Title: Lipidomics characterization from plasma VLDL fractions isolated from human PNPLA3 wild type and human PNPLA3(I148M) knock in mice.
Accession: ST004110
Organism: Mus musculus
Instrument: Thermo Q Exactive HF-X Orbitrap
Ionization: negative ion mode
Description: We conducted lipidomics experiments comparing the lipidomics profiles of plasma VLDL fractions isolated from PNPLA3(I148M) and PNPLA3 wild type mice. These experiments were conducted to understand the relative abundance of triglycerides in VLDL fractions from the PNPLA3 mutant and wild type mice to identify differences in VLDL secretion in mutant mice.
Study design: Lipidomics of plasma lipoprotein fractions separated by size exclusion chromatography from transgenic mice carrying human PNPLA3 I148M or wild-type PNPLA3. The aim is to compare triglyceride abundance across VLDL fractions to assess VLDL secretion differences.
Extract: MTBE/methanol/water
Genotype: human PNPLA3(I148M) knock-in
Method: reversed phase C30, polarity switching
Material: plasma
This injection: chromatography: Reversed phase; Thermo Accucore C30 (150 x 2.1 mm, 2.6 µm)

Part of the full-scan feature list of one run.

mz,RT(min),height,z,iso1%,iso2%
249.0430,4.01,4.8e5,-,-,-
248.8999,4.05,5.6e5,-,-,-
249.0505,4.05,2.7e5,-,-,-
231.9316,4.19,7.3e5,-,-,-
249.0020,4.19,2.3e5,-,-,-
249.0064,4.25,2.0e5,-,-,-
249.0466,4.31,5.6e5,-,-,-
337.9064,4.32,3.7e5,-,-,-
248.9449,4.32,1.9e5,-,-,-
249.0438,4.35,4.8e5,-,-,-
248.9404,4.40,2.0e5,-,-,-
249.0500,4.47,3.3e5,-,-,-
249.0061,4.47,2.0e5,-,-,-
248.9407,4.55,2.1e5,-,-,-
248.9538,4.61,2.9e5,-,-,-
249.0037,4.67,2.2e5,-,-,-
248.9039,4.80,5.1e5,-,-,-
352.2863,4.85,1.9e6,1,22,5
248.8981,4.88,4.9e5,-,-,-
249.0028,4.96,2.0e5,-,-,-
248.9014,5.02,6.1e5,-,-,-
249.0429,5.05,5.1e5,-,-,-
248.9538,5.05,3.0e5,-,-,-
248.8972,5.23,4.1e5,-,-,-
235.9262,5.32,8.8e6,1,4,-
231.9317,5.32,2.4e6,-,-,-
348.8591,5.32,6.9e5,-,-,-
207.9309,5.32,6.6e5,-,-,-
249.0481,5.32,5.9e5,-,-,-
210.8838,5.32,5.3e5,-,-,-
233.9308,5.32,5.2e5,-,-,-
212.8816,5.32,3.8e5,-,-,-
362.8761,5.32,2.7e5,-,-,-
249.0422,5.37,4.7e5,-,-,-
248.9016,5.38,6.3e5,-,-,-
249.0487,5.47,4.4e5,-,-,-
249.0056,5.51,2.4e5,-,-,-
248.9455,5.51,2.4e5,-,-,-
231.9316,5.56,7.8e5,-,-,-
248.9400,5.59,2.3e5,-,-,-
248.9029,5.83,6.5e5,-,-,-
248.9538,5.84,3.3e5,-,-,-
248.9421,5.86,2.7e5,-,-,-
249.0016,5.86,2.3e5,-,-,-
249.0462,5.90,6.4e5,-,-,-
248.9015,5.96,6.0e5,-,-,-
249.0463,6.17,6.4e5,-,-,-
231.9317,6.18,6.8e5,-,-,-
248.9448,6.35,2.1e5,-,-,-
249.0065,6.35,2.0e5,-,-,-
248.9538,6.40,3.5e5,-,-,-
231.9317,6.46,9.2e5,-,-,-
249.0414,6.46,3.8e5,-,-,-
210.8838,6.46,3.5e5,-,-,-
212.8817,6.46,2.6e5,-,-,-
249.0467,6.51,7.5e5,-,-,-
248.9048,6.51,4.8e5,-,-,-
618.8680,6.51,3.4e5,-,-,-
249.0493,6.57,5.5e5,-,-,-
248.8973,6.60,5.1e5,-,-,-
468.9421,6.69,2.2e5,-,-,-
586.9037,6.70,3.5e5,-,-,-
248.9007,6.73,7.4e5,-,-,-
518.9160,6.74,2.7e5,1,19,-
506.8970,6.74,2.0e5,-,-,-
570.8909,6.76,3.4e5,-,-,-
248.9406,6.76,2.9e5,-,-,-
249.0017,6.76,2.9e5,-,-,-
652.8291,6.76,2.0e5,-,-,-
502.9034,6.80,2.9e5,-,-,-
656.8232,6.80,2.5e5,-,-,-
552.8774,6.88,2.3e5,-,-,-
588.9004,6.94,2.7e5,-,-,-
249.0463,6.97,7.8e5,-,-,-
470.9393,6.99,2.1e5,-,-,-
248.9539,7.05,3.8e5,-,-,-
608.8464,7.05,2.5e5,-,-,-
604.8518,7.07,2.9e5,-,-,-
516.9189,7.08,2.2e5,-,-,-
231.9317,7.13,8.6e5,-,-,-
248.9033,7.13,7.3e5,-,-,-
233.9310,7.13,2.6e5,-,-,-
620.8648,7.22,4.0e5,-,-,-
465.3047,7.22,3.2e5,1,27,-
538.9267,7.23,2.1e5,-,-,-
572.8880,7.25,3.5e5,1,23,71
520.9125,7.29,2.4e5,-,-,-
504.9005,7.31,2.9e5,-,-,-
248.8966,7.34,4.6e5,-,-,-
606.8493,7.34,2.9e5,-,-,-
622.8620,7.34,2.8e5,-,-,-
745.6120,7.35,1.7e6,1,50,14
813.5994,7.35,3.0e5,1,58,-
248.9409,7.35,2.8e5,-,-,-
725.6429,7.42,5.1e5,1,46,-
654.8258,7.44,2.4e5,-,-,-
584.9064,7.46,3.1e5,-,-,-
249.0426,7.50,6.4e5,-,-,-
231.9317,7.66,9.5e5,-,-,-
249.0498,7.66,5.6e5,-,-,-
352.8541,7.66,2.2e5,-,-,-
210.8840,7.66,2.1e5,-,-,-
248.9052,7.69,5.4e5,-,-,-
248.9406,7.71,3.0e5,-,-,-
249.0456,7.74,8.5e5,-,-,-
249.0062,7.75,3.3e5,-,-,-
248.8997,7.79,8.4e5,-,-,-
248.9538,7.79,4.0e5,-,-,-
249.0504,7.79,3.9e5,-,-,-
248.9447,7.79,2.9e5,-,-,-
249.0020,7.84,3.4e5,-,-,-
249.0417,8.06,4.7e5,-,-,-
249.0478,8.09,7.1e5,-,-,-
210.8839,8.18,2.8e5,-,-,-
248.9032,8.21,7.1e5,-,-,-
248.8995,8.33,7.9e5,-,-,-
248.9409,8.43,3.0e5,-,-,-
248.9051,8.46,4.9e5,-,-,-
249.0455,8.50,8.1e5,-,-,-
210.8839,8.55,2.4e5,-,-,-
231.9317,8.59,9.0e5,-,-,-
233.9309,8.59,2.9e5,-,-,-
207.9309,8.59,2.0e5,-,-,-
248.9495,8.65,2.3e5,-,-,-
248.8965,8.69,4.6e5,-,-,-
249.0020,8.69,2.8e5,-,-,-
248.9450,8.75,2.4e5,-,-,-
249.0419,8.80,6.0e5,-,-,-
248.9053,8.86,4.4e5,-,-,-
248.9538,8.86,3.6e5,-,-,-
248.9019,8.87,7.9e5,-,-,-
249.0061,9.11,3.4e5,-,-,-
249.0425,9.20,5.5e5,-,-,-
248.9408,9.27,3.1e5,-,-,-
249.0463,9.28,8.3e5,-,-,-
249.0502,9.39,4.2e5,-,-,-
249.0420,9.40,6.5e5,-,-,-
248.8967,9.43,3.6e5,-,-,-
248.8968,9.57,4.6e5,-,-,-
248.9046,9.59,5.4e5,-,-,-
249.0422,9.77,5.7e5,-,-,-
249.0021,9.77,2.5e5,-,-,-
249.0456,9.92,8.0e5,-,-,-
248.8975,9.93,6.1e5,-,-,-
248.9538,9.93,4.5e5,-,-,-
248.9045,10.04,6.4e5,-,-,-
249.0492,10.13,5.8e5,-,-,-
248.9406,10.16,2.8e5,-,-,-
701.5855,10.20,3.1e5,1,54,-
249.0020,10.21,2.9e5,-,-,-
248.8997,10.45,8.3e5,-,-,-
249.0496,10.45,5.7e5,-,-,-
249.0020,10.45,2.9e5,-,-,-
212.9106,10.49,2.6e5,-,-,-
248.9408,10.55,3.3e5,-,-,-
248.9060,10.57,3.3e5,-,-,-
249.0508,10.63,3.4e5,-,-,-
560.8764,10.76,5.1e5,-,-,-
350.8675,10.76,3.6e5,-,-,-
249.0451,10.80,8.6e5,-,-,-
248.9930,10.82,5.3e5,-,-,-
249.0430,10.91,7.4e5,-,-,-
249.0503,10.95,4.3e5,-,-,-
248.8981,11.11,7.8e5,-,-,-
562.8746,11.17,3.7e5,-,-,-
249.0464,11.19,8.4e5,-,-,-
248.9022,11.47,8.1e5,-,-,-
249.0456,11.54,8.5e5,-,-,-
248.9537,11.54,4.1e5,-,-,-
249.0063,11.54,3.5e5,-,-,-
248.9449,11.61,2.9e5,-,-,-
249.0428,11.75,7.2e5,-,-,-
248.9407,11.78,3.2e5,-,-,-
249.0479,11.89,8.1e5,-,-,-
248.9494,11.89,2.5e5,-,-,-
248.8966,11.91,5.0e5,-,-,-
248.9046,11.98,5.7e5,-,-,-
719.5880,12.01,3.3e5,1,52,-
797.6044,12.03,1.0e6,-,-,-
851.5653,12.13,2.6e5,-,-,-
222.9692,12.14,2.8e5,-,-,-
249.0431,12.16,8.2e5,-,-,-
798.6078,12.17,5.9e5,-,-,-
850.5627,12.17,5.8e5,-,-,-
729.6170,12.19,3.6e6,1,50,14
248.9005,12.20,9.1e5,-,-,-
506.8974,12.20,6.8e5,1,20,41
709.6479,12.20,6.7e5,-,-,-
554.8740,12.20,6.2e5,-,-,-
556.8705,12.20,2.9e5,-,-,-
486.9521,12.20,2.8e5,-,-,-
248.9494,12.20,2.8e5,-,-,-
490.8588,12.20,2.4e5,-,-,-
480.9608,12.20,2.2e5,2,36,-
280.9400,12.22,6.4e5,-,-,-
466.9448,12.22,2.7e5,2,41,-
458.8948,12.22,2.7e5,-,-,-
384.9359,12.23,4.4e5,-,-,-
534.8671,12.23,2.2e5,-,-,-
572.8224,12.23,2.1e5,-,-,-
426.9682,12.25,1.0e6,1,12,-
312.0429,12.25,9.8e5,1,7,-
396.8914,12.25,8.8e5,-,-,-
550.8803,12.25,6.9e5,1,21,-
536.8644,12.25,5.1e5,-,-,-
383.0800,12.25,4.2e5,-,-,-
398.8869,12.25,3.4e5,-,-,-
472.9360,12.25,3.4e5,1,19,-
586.8383,12.25,3.4e5,1,24,80
710.6516,12.25,3.0e5,-,-,-
456.8980,12.25,2.8e5,-,-,-
522.9101,12.25,2.8e5,-,-,-
494.8529,12.25,2.5e5,-,-,-
460.8920,12.25,2.2e5,-,-,-
574.8194,12.25,2.1e5,-,-,-
470.9131,12.25,2.1e5,-,-,-
249.9638,12.25,2.0e5,-,-,-
518.9159,12.26,9.8e5,1,15,75
502.9035,12.26,9.5e5,1,17,104
516.9189,12.26,9.0e5,-,-,-
552.8774,12.26,8.3e5,1,14,-
538.8612,12.26,7.4e5,-,-,-
468.9421,12.26,6.4e5,1,19,102
540.8586,12.26,5.5e5,1,19,48
482.9577,12.26,4.8e5,-,-,-
500.9067,12.26,4.1e5,-,-,-
514.9216,12.26,3.7e5,-,-,-
456.9606,12.26,3.4e5,-,-,-
492.8564,12.26,3.4e5,-,-,-
472.9108,12.26,2.8e5,-,-,-
584.8411,12.26,2.1e5,-,-,-
484.9549,12.28,4.6e5,-,-,-
548.8830,12.28,2.1e5,-,-,-
506.8718,12.29,2.4e5,3,61,-
505.9037,12.29,2.0e5,-,-,-
782.6398,12.31,5.1e6,1,49,14
850.6270,12.31,3.0e5,1,47,-
262.0752,12.31,2.4e5,-,-,-
249.0019,12.32,3.0e5,-,-,-
781.6332,12.32,2.3e5,-,-,-
248.9404,12.34,3.2e5,-,-,-
740.5483,12.35,8.0e6,1,42,11
248.9886,12.35,1.3e6,-,-,-
777.6356,12.35,2.3e5,-,-,-
739.5418,12.37,6.0e5,-,-,-
808.5363,12.37,2.9e5,1,43,-
813.5988,12.37,2.4e5,-,-,-
310.9313,12.40,2.3e5,-,-,-
316.9484,12.41,2.2e5,-,-,-
337.9064,12.43,2.2e5,-,-,-
248.9035,12.52,8.5e5,-,-,-
826.5625,12.56,7.8e5,1,53,14
249.0456,12.64,8.7e5,-,-,-
212.9107,12.64,4.7e5,-,-,-
312.9112,12.68,2.1e5,-,-,-
249.0020,12.71,2.6e5,-,-,-
249.0061,12.76,3.2e5,-,-,-
802.5623,12.80,1.4e6,1,47,14
249.0501,12.83,5.2e5,-,-,-
248.9494,12.83,2.4e5,-,-,-
296.9821,12.86,3.1e5,-,-,-
248.9973,12.96,3.3e5,-,-,-
248.8956,12.98,2.7e5,-,-,-
248.9043,13.00,6.8e5,-,-,-
249.0428,13.08,7.0e5,-,-,-
248.9450,13.08,3.4e5,-,-,-
620.8648,13.12,3.0e5,-,-,-
249.0470,13.14,7.9e5,-,-,-
248.8972,13.14,5.2e5,-,-,-
572.8881,13.14,3.1e5,-,-,-
426.9682,13.15,8.0e5,-,-,-
502.9036,13.15,3.2e5,-,-,-
518.9159,13.15,3.0e5,-,-,-
586.9037,13.15,2.8e5,-,-,-
468.9422,13.15,2.1e5,-,-,-
343.1241,13.15,2.1e5,-,-,-
618.8679,13.15,2.0e5,-,-,-
506.8971,13.15,2.0e5,-,-,-
797.6062,13.16,2.3e7,1,46,13
865.5937,13.16,9.7e5,1,44,16
504.9005,13.16,3.1e5,-,-,-
516.9190,13.16,2.4e5,-,-,-
552.8775,13.16,2.3e5,-,-,-
622.8619,13.16,2.1e5,-,-,-
372.1140,13.16,2.1e5,-,-,-
796.6001,13.18,1.5e6,-,-,-
584.9065,13.18,2.2e5,1,32,-
574.8851,13.18,2.0e5,-,-,-
933.5816,13.19,2.8e5,1,51,-
470.9394,13.19,1.9e5,-,-,-
330.1122,13.21,2.3e5,-,-,-
570.8908,13.22,3.1e5,1,20,-
737.5842,13.22,2.3e5,1,63,-
371.1190,13.27,4.0e5,-,-,-
359.1082,13.27,2.0e5,-,-,-
606.8493,13.30,2.4e5,-,-,-
248.9007,13.36,8.6e5,-,-,-
249.0497,13.36,5.7e5,-,-,-
560.8768,13.42,3.1e5,-,-,-
709.5536,13.47,1.4e6,1,48,12
212.9106,13.52,1.5e6,-,-,-
249.0058,13.52,3.2e5,-,-,-
352.8542,13.52,3.0e5,-,-,-
248.9494,13.71,2.6e5,-,-,-
249.0420,13.74,5.9e5,-,-,-
248.9019,13.76,8.3e5,-,-,-
663.5692,13.84,2.7e5,1,54,-
248.9448,13.87,3.0e5,-,-,-
249.0460,13.89,8.3e5,-,-,-
346.8722,14.05,2.2e6,-,-,-
348.8699,14.05,1.6e6,-,-,-
560.8760,14.05,4.5e5,-,-,-
350.8677,14.05,2.5e5,-,-,-
562.8745,14.05,2.5e5,-,-,-
249.0449,14.15,9.0e5,-,-,-
804.5782,14.15,4.8e5,1,54,-
248.9057,14.15,4.2e5,-,-,-
249.0484,14.23,6.7e5,-,-,-
212.9106,14.27,2.0e5,-,-,-
248.9494,14.29,2.2e5,-,-,-
248.9021,14.33,8.0e5,-,-,-
249.0493,14.33,6.1e5,-,-,-
249.0020,14.33,2.6e5,-,-,-
854.5939,14.35,4.5e5,1,55,21
346.8723,14.45,1.5e6,-,-,-
249.0453,14.45,8.3e5,-,-,-
1095.8558,14.47,4.0e5,1,75,30
1017.8392,14.47,2.0e5,1,91,64
1027.8686,14.48,2.5e6,1,70,25
1044.8582,14.50,2.1e5,1,56,-
1007.8995,14.51,3.9e5,1,64,27
248.9494,14.51,2.4e5,-,-,-
248.9452,14.52,2.3e5,-,-,-
248.9646,14.57,1.0e6,-,-,-
248.9011,14.60,8.1e5,-,-,-
830.5939,14.60,5.9e5,1,50,19
249.0504,14.60,4.1e5,-,-,-
352.8544,14.64,2.5e5,-,-,-
249.0421,14.67,6.0e5,-,-,-
346.8723,14.80,1.6e6,-,-,-
348.8700,14.80,1.2e6,-,-,-
356.9012,14.80,5.5e5,-,-,-
560.8763,14.80,3.4e5,-,-,-
350.8677,14.80,3.0e5,-,-,-
358.8994,14.80,2.2e5,-,-,-
312.9113,14.80,2.1e5,-,-,-
248.9042,14.89,7.7e5,-,-,-
249.0410,14.94,3.9e5,-,-,-
212.9105,15.21,4.2e5,-,-,-
249.0486,15.23,6.9e5,-,-,-
249.0453,15.34,8.3e5,-,-,-
248.8953,15.50,2.1e5,-,-,-
348.8699,15.51,7.2e5,-,-,-
249.0419,15.51,7.1e5,-,-,-
296.9820,15.59,2.9e5,-,-,-
248.9022,15.63,8.0e5,-,-,-
212.9107,15.66,4.5e5,-,-,-
560.8758,15.88,2.0e5,-,-,-
584.9062,15.91,2.2e5,-,-,-
248.8977,15.99,5.9e5,-,-,-
356.9012,16.02,4.9e5,-,-,-
249.0019,16.02,2.8e5,-,-,-
346.8723,16.03,1.4e6,-,-,-
348.8699,16.03,1.0e6,-,-,-
560.8763,16.03,3.0e5,-,-,-
498.7847,16.03,3.0e5,-,-,-
358.8994,16.03,2.0e5,-,-,-
310.9312,16.05,2.7e5,-,-,-
249.0414,16.18,4.8e5,-,-,-
249.0455,16.22,8.6e5,-,-,-
248.8978,16.24,7.0e5,-,-,-
248.9642,16.30,1.2e6,-,-,-
212.9107,16.33,3.4e5,-,-,-
299.9192,16.33,2.1e5,-,-,-
235.9262,16.34,3.4e6,1,4,-
346.8722,16.34,1.4e6,-,-,-
348.8700,16.34,9.2e5,-,-,-
356.9012,16.34,2.9e5,-,-,-
498.7851,16.34,2.8e5,-,-,-
233.9308,16.34,2.8e5,-,-,-
560.8761,16.34,2.8e5,-,-,-
257.9395,16.34,2.3e5,-,-,-
249.0492,16.43,6.6e5,-,-,-
249.0062,16.43,3.5e5,-,-,-
248.9013,16.61,8.3e5,-,-,-
249.0418,16.61,6.0e5,-,-,-
249.9638,16.64,2.0e5,-,-,-
346.8723,16.67,9.6e5,-,-,-
348.8699,16.67,7.9e5,-,-,-
346.8722,16.77,1.0e6,-,-,-
348.8700,16.77,7.5e5,-,-,-
356.9013,16.77,3.1e5,-,-,-
560.8760,16.79,3.2e5,-,-,-
248.9407,16.86,3.4e5,-,-,-
248.9044,16.87,6.4e5,-,-,-
781.6098,17.09,4.2e5,1,45,-
713.6216,17.11,6.0e5,1,70,14
249.9639,17.12,2.1e5,-,-,-
248.8974,17.17,5.7e5,-,-,-
346.8723,17.20,8.2e5,-,-,-
